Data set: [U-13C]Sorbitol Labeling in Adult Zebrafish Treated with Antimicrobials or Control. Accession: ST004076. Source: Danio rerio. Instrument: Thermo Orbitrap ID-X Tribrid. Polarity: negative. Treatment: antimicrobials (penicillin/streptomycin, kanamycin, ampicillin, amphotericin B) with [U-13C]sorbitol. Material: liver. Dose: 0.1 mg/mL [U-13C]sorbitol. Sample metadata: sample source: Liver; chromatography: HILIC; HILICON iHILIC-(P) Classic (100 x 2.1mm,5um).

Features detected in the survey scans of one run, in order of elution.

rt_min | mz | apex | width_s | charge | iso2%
6.74 | 112.052 | 6.5e3 | 2 | - | -
6.74 | 247.037 | 3.4e3 | 7 | - | -
6.74 | 95.025 | 3.3e3 | 39 | - | -
6.75 | 220.119 | 5.2e4 | 8 | 1 | -
6.75 | 181.071 | 6.5e3 | 6 | - | -
6.75 | 105.019 | 4.8e3 | 4 | - | -
6.75 | 186.088 | 4.7e3 | 8 | - | -
6.76 | 223.069 | 4.1e4 | 8 | - | -
6.76 | 250.088 | 3.7e4 | 8 | - | -
6.76 | 156.991 | 1.9e4 | 71 | 1 | -
6.77 | 247.113 | 4.6e3 | 9 | - | -
6.79 | 138.023 | 1.5e4 | 4 | - | -
6.79 | 172.958 | 3.0e3 | 14 | - | -
6.80 | 143.991 | 4.6e3 | 39 | - | -
6.82 | 114.936 | 2.0e4 | 13 | - | -
6.82 | 75.009 | 9.8e3 | 47 | - | -
6.82 | 88.040 | 9.4e3 | 51 | - | -
6.82 | 105.019 | 9.1e3 | 12 | - | -
6.82 | 111.020 | 5.1e3 | 90 | - | -
6.82 | 145.050 | 3.0e3 | 61 | - | -
6.83 | 221.067 | 8.0e4 | 9 | 1 | -
6.83 | 94.981 | 4.1e4 | 19 | - | -
6.83 | 127.001 | 3.2e3 | 49 | - | -
6.84 | 125.900 | 3.1e4 | 5 | - | -
6.84 | 156.998 | 3.7e3 | 7 | - | -
6.86 | 83.025 | 2.0e4 | 65 | - | -
6.86 | 252.074 | 1.1e4 | 9 | 1 | -
6.86 | 115.040 | 6.5e3 | 72 | - | -
6.86 | 129.056 | 5.9e3 | 50 | - | -
6.88 | 120.039 | 2.0e4 | 2 | - | -
6.88 | 135.045 | 3.1e3 | 16 | - | -
6.89 | 125.900 | 3.8e4 | 4 | - | -
6.89 | 127.015 | 6.0e3 | 72 | - | -
6.89 | 124.040 | 3.2e3 | 31 | - | -
6.90 | 98.025 | 5.1e3 | 11 | - | -
6.91 | 82.041 | 6.0e3 | 48 | - | -
6.91 | 87.045 | 5.7e3 | 14 | - | -
6.93 | 218.139 | 4.8e3 | 10 | - | -
6.93 | 143.071 | 3.4e3 | 11 | - | -
6.94 | 68.996 | 4.1e4 | 74 | - | -
